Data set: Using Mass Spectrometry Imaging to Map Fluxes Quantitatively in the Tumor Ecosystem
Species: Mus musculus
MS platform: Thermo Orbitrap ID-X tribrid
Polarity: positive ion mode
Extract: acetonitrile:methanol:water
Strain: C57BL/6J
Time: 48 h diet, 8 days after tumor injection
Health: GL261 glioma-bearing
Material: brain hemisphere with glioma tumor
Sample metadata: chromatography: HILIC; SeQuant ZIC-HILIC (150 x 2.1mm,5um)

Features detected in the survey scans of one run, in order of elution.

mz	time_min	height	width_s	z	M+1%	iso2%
590.801	14.05	2.4e3	20	-	-	-
128.954	14.09	9.5e3	18	-	-	-
202.925	14.09	6.2e3	66	-	-	-
134.012	14.09	5.2e3	30	-	-	-
141.051	14.09	3.9e3	8	-	-	-
151.061	14.09	3.9e3	26	-	-	-
173.081	14.09	3.4e3	18	-	-	-
114.055	14.09	3.4e3	26	-	-	-
164.067	14.09	2.9e3	64	-	-	-
116.071	14.12	4.9e3	16	-	-	-
113.071	14.12	4.3e3	10	-	-	-
144.065	14.12	3.3e3	12	-	-	-
118.065	14.12	2.3e3	8	-	-	-
100.076	14.15	6.8e3	16	-	-	-
80.049	14.15	5.3e3	16	-	-	-
257.948	14.15	4.3e3	106	-	-	-
123.040	14.15	3.2e3	58	-	-	-
74.060	14.15	3.1e3	20	-	-	-
123.100	14.15	3.1e3	12	-	-	-
96.044	14.15	3.1e3	14	-	-	-
137.050	14.15	2.9e3	32	-	-	-
636.802	14.15	2.2e3	20	-	-	-
139.018	14.19	5.2e3	24	-	-	-
116.002	14.19	5.0e3	36	-	-	-
72.081	14.19	4.7e3	14	-	-	-
170.118	14.19	4.6e3	87	-	-	-
102.055	14.19	4.3e3	40	-	-	-
123.080	14.19	3.7e3	24	-	-	-
75.100	14.19	3.4e3	24	-	-	-
152.057	14.19	2.4e3	30	-	-	-
213.073	14.22	6.4e3	102	-	-	-
83.060	14.22	5.9e3	14	-	-	-
88.076	14.22	5.5e3	14	-	-	-
84.044	14.22	4.9e3	18	-	-	-
89.060	14.22	4.7e3	24	-	-	-
113.071	14.22	4.5e3	12	-	-	-
618.803	14.22	4.3e3	36	-	-	-
132.102	14.22	4.0e3	16	-	-	-
278.980	14.22	2.6e3	38	-	-	-
171.113	14.25	3.6e4	54	-	-	-
179.061	14.25	1.5e4	28	-	-	-
151.061	14.25	3.5e3	14	-	-	-
199.956	14.25	2.3e3	86	-	-	-
212.092	14.29	5.1e4	48	-	-	-
147.113	14.29	4.6e3	32	-	-	-
199.180	14.29	4.0e3	24	-	-	-
134.012	14.29	3.5e3	18	-	-	-
96.044	14.29	3.3e3	16	-	-	-
130.966	14.29	3.2e3	28	-	-	-
127.087	14.29	3.0e3	89	-	-	-
69.033	14.29	2.7e3	74	-	-	-
126.091	14.29	2.7e3	18	-	-	-
198.001	14.29	2.6e3	26	-	-	-
242.913	14.29	2.3e3	62	-	-	-
130.159	14.32	1.4e4	121	-	-	-
131.118	14.32	8.2e3	36	-	-	-
191.091	14.32	5.8e3	46	-	-	-
95.060	14.32	5.5e3	20	-	-	-
88.076	14.32	5.2e3	16	-	-	-
118.086	14.32	2.6e3	10	-	-	-
158.154	14.35	6.0e3	36	-	-	-
103.075	14.35	5.1e3	20	-	-	-
84.044	14.35	5.0e3	18	-	-	-
143.040	14.35	3.3e3	12	-	-	-
81.045	14.39	1.3e4	74	-	-	-
123.964	14.39	9.9e3	16	-	-	-
114.091	14.39	8.0e3	18	-	-	-
100.076	14.39	7.1e3	14	-	-	-
161.050	14.39	6.8e3	32	-	-	-
120.024	14.39	5.7e3	38	-	-	-
163.133	14.39	5.4e3	30	-	-	-
113.107	14.39	4.7e3	18	-	-	-
111.055	14.39	4.7e3	20	-	-	-
99.055	14.39	4.6e3	32	-	-	-
116.071	14.39	4.6e3	8	-	-	-
173.081	14.39	3.4e3	14	-	-	-
130.086	14.39	3.3e3	14	-	-	-
151.096	14.39	3.3e3	34	-	-	-
206.154	14.39	2.3e3	10	-	-	-
72.081	14.42	5.7e3	14	-	-	-
139.123	14.42	4.4e3	30	-	-	-
126.055	14.42	4.4e3	26	-	-	-
103.956	14.42	4.1e3	38	-	-	-
136.076	14.42	3.2e3	66	-	-	-
130.050	14.42	3.1e3	20	-	-	-
462.845	14.42	3.0e3	40	-	-	-
129.102	14.42	2.7e3	104	-	-	-
97.076	14.42	2.6e3	40	-	-	-
158.958	14.45	1.8e4	8	-	-	-
98.984	14.49	2.9e4	68	-	-	-
105.055	14.49	4.2e3	10	-	-	-
96.044	14.49	3.7e3	18	-	-	-
75.100	14.49	3.4e3	16	-	-	-
111.092	14.49	3.3e3	14	-	-	-
146.081	14.49	2.6e3	95	-	-	-
90.055	14.49	2.4e3	18	-	-	-
173.478	14.52	7.7e3	32	-	-	-
157.028	14.52	5.7e3	10	-	-	-
80.049	14.52	5.5e3	10	-	-	-
132.102	14.52	4.2e3	22	-	-	-
126.055	14.52	3.8e3	8	-	-	-
159.113	14.52	3.7e3	12	-	-	-
116.143	14.52	3.7e3	10	-	-	-
151.061	14.52	3.3e3	10	-	-	-
128.082	14.52	3.2e3	12	-	-	-
118.065	14.52	3.0e3	30	-	-	-
137.046	14.52	2.9e3	52	-	-	-
154.123	14.52	2.4e3	24	-	-	-
92.037	14.55	3.8e4	44	-	-	-
134.012	14.55	4.2e3	22	-	-	-
188.070	14.55	3.7e3	24	-	-	-
130.966	14.55	3.6e3	16	-	-	-
770.809	14.55	3.5e3	42	-	-	-
110.060	14.55	2.8e3	20	-	-	-
132.065	14.55	2.7e3	16	-	-	-
125.107	14.55	2.7e3	12	-	-	-
93.045	14.55	2.3e3	12	-	-	-
110.071	14.59	3.6e3	14	-	-	-
122.096	14.62	4.7e4	36	-	-	-
352.928	14.62	2.0e4	54	-	-	-
726.845	14.62	8.2e3	115	-	-	-
277.972	14.62	7.5e3	38	-	-	-
220.932	14.62	6.3e3	16	-	-	-
83.060	14.62	6.2e3	36	-	-	-
111.055	14.62	4.1e3	16	-	-	-
86.096	14.62	3.1e3	20	-	-	-
772.787	14.62	3.1e3	40	-	-	-
574.827	14.65	1.5e4	117	-	-	-
88.076	14.65	6.5e3	28	-	-	-
141.051	14.65	5.5e3	32	-	-	-
80.049	14.65	5.3e3	10	-	-	-
116.071	14.65	4.2e3	20	-	-	-
123.080	14.65	4.1e3	28	-	-	-
151.061	14.65	4.1e3	22	-	-	-
105.055	14.65	3.9e3	10	-	-	-
155.070	14.65	3.1e3	42	-	-	-
124.059	14.65	2.6e3	93	-	-	-
148.060	14.65	2.6e3	58	-	-	-
188.176	14.65	2.2e3	42	-	-	-
136.062	14.68	2.4e4	101	-	-	-
113.107	14.68	4.6e3	12	-	-	-
125.071	14.68	3.9e3	16	-	-	-
130.086	14.68	3.6e3	22	-	-	-
456.909	14.68	3.1e3	77	-	-	-
171.113	14.72	4.1e4	87	-	-	-
112.051	14.72	8.6e3	18	-	-	-
113.071	14.72	6.2e3	28	-	-	-
139.018	14.72	5.2e3	18	-	-	-
163.133	14.72	4.8e3	30	-	-	-
105.954	14.72	3.2e3	26	-	-	-
728.822	14.72	2.8e3	54	-	-	-
152.071	14.72	2.7e3	34	-	-	-
146.980	14.75	4.6e4	12	-	-	-
550.881	14.75	2.8e4	122	-	-	-
179.061	14.75	1.3e4	28	-	-	-
100.076	14.75	1.0e4	79	-	-	-
131.118	14.75	8.5e3	16	-	-	-
190.107	14.75	7.5e3	34	-	-	-
191.091	14.75	6.6e3	10	-	-	-
157.029	14.75	6.5e3	22	-	-	-
750.790	14.75	6.3e3	113	-	-	-
84.044	14.75	5.6e3	24	-	-	-
199.180	14.75	4.7e3	42	-	-	-
132.102	14.75	4.5e3	22	-	-	-
111.092	14.75	4.1e3	24	-	-	-
144.066	14.75	4.1e3	38	-	-	-
151.096	14.75	3.6e3	20	-	-	-
74.060	14.75	3.4e3	16	-	-	-
116.143	14.75	3.3e3	32	-	-	-
109.076	14.75	3.1e3	22	-	-	-
105.070	14.75	2.8e3	22	-	-	-
105.045	14.75	2.8e3	42	-	-	-
124.039	14.75	2.6e3	52	-	-	-
97.076	14.75	2.5e3	18	-	-	-
118.086	14.75	2.4e3	16	-	-	-
152.057	14.75	2.4e3	40	-	-	-
122.096	14.78	5.7e4	10	-	-	-
91.029	14.78	9.3e3	44	-	-	-
80.049	14.78	6.4e3	14	-	-	-
116.002	14.78	5.8e3	16	-	-	-
103.956	14.78	5.6e3	14	-	-	-
95.060	14.78	5.4e3	30	-	-	-
170.118	14.78	4.0e3	18	-	-	-
206.154	14.78	3.7e3	46	-	-	-
96.044	14.78	3.6e3	8	-	-	-
100.112	14.78	3.5e3	50	-	-	-
132.965	14.78	3.1e3	28	-	-	-
198.001	14.78	3.0e3	26	-	-	-
112.076	14.78	2.8e3	12	-	-	-
114.091	14.82	8.9e3	48	-	-	-
158.154	14.82	7.5e3	36	-	-	-
128.954	14.82	7.0e3	18	-	-	-
161.050	14.82	6.6e3	14	-	-	-
89.060	14.82	5.4e3	26	-	-	-
130.967	14.82	4.9e3	22	-	-	-
103.075	14.82	4.9e3	16	-	-	-
72.081	14.82	4.8e3	14	-	-	-
102.055	14.82	4.7e3	20	-	-	-
152.082	14.82	4.3e3	88	-	-	-
145.986	14.82	4.1e3	40	-	-	-
118.065	14.82	3.0e3	16	-	-	-
90.055	14.82	3.0e3	30	-	-	-
128.082	14.82	2.4e3	22	-	-	-
142.086	14.82	2.4e3	38	-	-	-
193.133	14.82	2.4e3	90	-	-	-
123.080	14.85	5.2e3	14	-	-	-
97.991	14.85	4.3e3	36	-	-	-
126.055	14.85	3.9e3	22	-	-	-
199.987	14.85	3.4e3	74	-	-	-
212.092	14.88	5.2e4	36	-	-	-
220.932	14.88	6.6e3	16	-	-	-
123.100	14.88	4.2e3	18	-	-	-
143.040	14.88	3.3e3	22	-	-	-
120.024	14.92	4.2e3	14	-	-	-
173.081	14.92	3.9e3	28	-	-	-
136.076	14.92	3.5e3	34	-	-	-
74.060	14.92	3.5e3	22	-	-	-
191.091	14.95	6.0e3	22	-	-	-
83.060	14.95	5.9e3	18	-	-	-
125.071	14.95	3.9e3	12	-	-	-
110.071	14.95	3.4e3	22	-	-	-
199.987	14.95	3.3e3	10	-	-	-
122.095	14.98	1.5e4	12	-	-	-
146.979	14.98	8.7e3	26	-	-	-
131.118	14.98	8.1e3	22	-	-	-
277.972	14.98	6.5e3	22	-	-	-
128.954	14.98	5.6e3	42	-	-	-
89.060	14.98	5.1e3	46	-	-	-
105.055	14.98	3.0e3	18	-	-	-
202.177	14.98	2.5e3	40	-	-	-
792.745	14.98	2.4e3	30	-	-	-
72.081	15.02	5.4e3	14	-	-	-
113.071	15.02	5.1e3	28	-	-	-
213.095	15.02	4.7e3	74	-	-	-
147.113	15.02	4.4e3	62	-	-	-
154.123	15.02	4.0e3	42	-	-	-
75.100	15.02	3.7e3	28	-	-	-
134.012	15.02	3.2e3	14	-	-	-
124.076	15.02	2.9e3	86	-	-	-
99.055	15.05	4.7e3	20	-	-	-
171.149	15.05	4.4e3	86	-	-	-
188.176	15.05	3.5e3	12	-	-	-
112.076	15.05	3.2e3	20	-	-	-
130.086	15.05	3.1e3	16	-	-	-
102.055	15.08	5.5e3	26	-	-	-
130.967	15.08	5.5e3	36	-	-	-
188.070	15.08	5.1e3	20	-	-	-
235.913	15.08	4.5e3	38	-	-	-
132.102	15.08	4.5e3	16	-	-	-
116.143	15.08	3.5e3	22	-	-	-
105.070	15.08	3.4e3	20	-	-	-
90.055	15.08	2.3e3	36	-	-	-
126.066	15.08	2.2e3	22	-	-	-
270.148	15.12	9.0e3	86	-	-	-
139.123	15.12	6.9e3	46	-	-	-
80.049	15.12	6.7e3	14	-	-	-
88.076	15.12	6.1e3	18	-	-	-
233.915	15.12	5.7e3	44	-	-	-
120.024	15.12	5.7e3	10	-	-	-
116.002	15.12	5.1e3	20	-	-	-
163.133	15.12	5.1e3	34	-	-	-
116.071	15.12	5.0e3	12	-	-	-
127.087	15.12	3.4e3	26	-	-	-
110.071	15.12	3.1e3	14	-	-	-
129.066	15.12	2.4e3	117	-	-	-
528.899	15.15	2.0e4	122	-	-	-
552.845	15.15	1.8e4	109	-	-	-
552.858	15.15	1.2e4	113	-	-	-
574.839	15.15	9.3e3	115	-	-	-
161.050	15.15	6.8e3	26	-	-	-
125.071	15.15	4.8e3	10	-	-	-
202.924	15.15	4.8e3	16	-	-	-
99.055	15.15	4.2e3	22	-	-	-
173.081	15.15	3.2e3	10	-	-	-
125.107	15.15	3.2e3	46	-	-	-
151.061	15.15	3.1e3	24	-	-	-
393.920	15.18	8.4e3	123	-	-	-
170.118	15.18	4.6e3	20	-	-	-
195.123	15.18	4.6e3	22	-	-	-
105.954	15.18	2.7e3	20	-	-	-
198.001	15.18	2.4e3	20	-	-	-
189.123	15.18	2.3e3	50	-	-	-
277.972	15.21	6.2e3	14	-	-	-
143.040	15.21	3.3e3	18	-	-	-
130.086	15.21	3.2e3	10	-	-	-
112.051	15.25	8.2e3	50	-	-	-
188.070	15.25	4.6e3	18	-	-	-
95.060	15.25	4.5e3	10	-	-	-
116.071	15.25	4.3e3	12	-	-	-
151.097	15.25	3.5e3	22	-	-	-
91.054	15.25	3.1e3	18	-	-	-
110.060	15.25	3.0e3	12	-	-	-
114.055	15.25	2.9e3	22	-	-	-
376.893	15.28	2.2e4	123	-	-	-
190.107	15.28	6.5e3	24	-	-	-
80.049	15.28	5.3e3	10	-	-	-
139.018	15.28	5.0e3	36	-	-	-
188.176	15.28	4.5e3	16	-	-	-
173.081	15.28	4.0e3	28	-	-	-
123.080	15.28	3.9e3	18	-	-	-
97.991	15.28	3.6e3	18	-	-	-
105.055	15.28	3.2e3	18	-	-	-
146.081	15.28	2.6e3	38	-	-	-
98.983	15.31	6.8e3	14	-	-	-
728.808	15.31	4.4e3	56	-	-	-
337.943	15.31	2.4e3	91	-	-	-
352.928	15.35	1.9e4	38	-	-	-
193.995	15.35	6.8e3	114	-	-	-
374.910	15.35	3.8e3	34	-	-	-
132.102	15.38	4.1e3	18	-	-	-
115.086	15.38	2.3e3	12	-	-	-
116.002	15.41	5.9e3	18	-	-	-
80.049	15.41	5.1e3	20	-	-	-
164.067	15.41	2.6e3	58	-	-	-
98.984	15.45	2.6e4	14	-	-	-
195.123	15.45	4.0e3	10	-	-	-
113.071	15.45	3.8e3	18	-	-	-
97.991	15.45	3.6e3	12	-	-	-
105.054	15.45	3.2e3	16	-	-	-
132.066	15.45	3.1e3	32	-	-	-
118.086	15.45	2.3e3	8	-	-	-
141.051	15.48	4.7e3	24	-	-	-
110.060	15.48	3.4e3	26	-	-	-
86.096	15.48	2.8e3	12	-	-	-
98.983	15.51	5.7e3	28	-	-	-
257.978	15.55	9.2e3	129	-	-	-
81.045	15.55	8.6e3	12	-	-	-
120.024	15.55	5.9e3	30	-	-	-
116.071	15.55	4.1e3	24	-	-	-
188.070	15.55	3.4e3	12	-	-	-
588.827	15.55	3.0e3	8	-	-	-
131.118	15.58	7.8e3	36	-	-	-
161.050	15.58	7.2e3	22	-	-	-
84.044	15.58	5.9e3	42	-	-	-
103.075	15.58	4.6e3	32	-	-	-
86.096	15.58	3.0e3	14	-	-	-
109.076	15.58	2.5e3	8	-	-	-
163.133	15.61	4.7e3	12	-	-	-
125.071	15.61	3.7e3	10	-	-	-
96.044	15.61	3.2e3	16	-	-	-
75.100	15.61	2.8e3	28	-	-	-
145.985	15.61	2.6e3	12	-	-	-
126.091	15.61	2.6e3	46	-	-	-
90.055	15.61	2.4e3	18	-	-	-
157.029	15.64	6.8e3	24	-	-	-
88.076	15.68	5.8e3	36	-	-	-
72.081	15.68	5.8e3	26	-	-	-
141.051	15.68	3.6e3	10	-	-	-
137.050	15.68	3.5e3	38	-	-	-
132.065	15.68	2.8e3	12	-	-	-
136.076	15.68	2.6e3	28	-	-	-
704.863	15.71	7.2e3	103	-	-	-
95.060	15.71	4.7e3	24	-	-	-
130.966	15.71	4.6e3	12	-	-	-
123.100	15.71	4.4e3	18	-	-	-
111.055	15.71	3.7e3	18	-	-	-
220.932	15.71	3.7e3	8	-	-	-
151.096	15.71	3.5e3	16	-	-	-
750.805	15.74	3.8e3	50	-	-	-
109.076	15.74	3.2e3	8	-	-	-
113.071	15.78	5.0e3	14	-	-	-
277.972	15.78	4.9e3	14	-	-	-
147.113	15.78	3.8e3	12	-	-	-
154.123	15.78	3.3e3	30	-	-	-
190.107	15.81	7.3e3	18	-	-	-
89.060	15.81	5.7e3	18	-	-	-
99.055	15.81	5.1e3	24	-	-	-
148.060	15.84	2.5e3	34	-	-	-
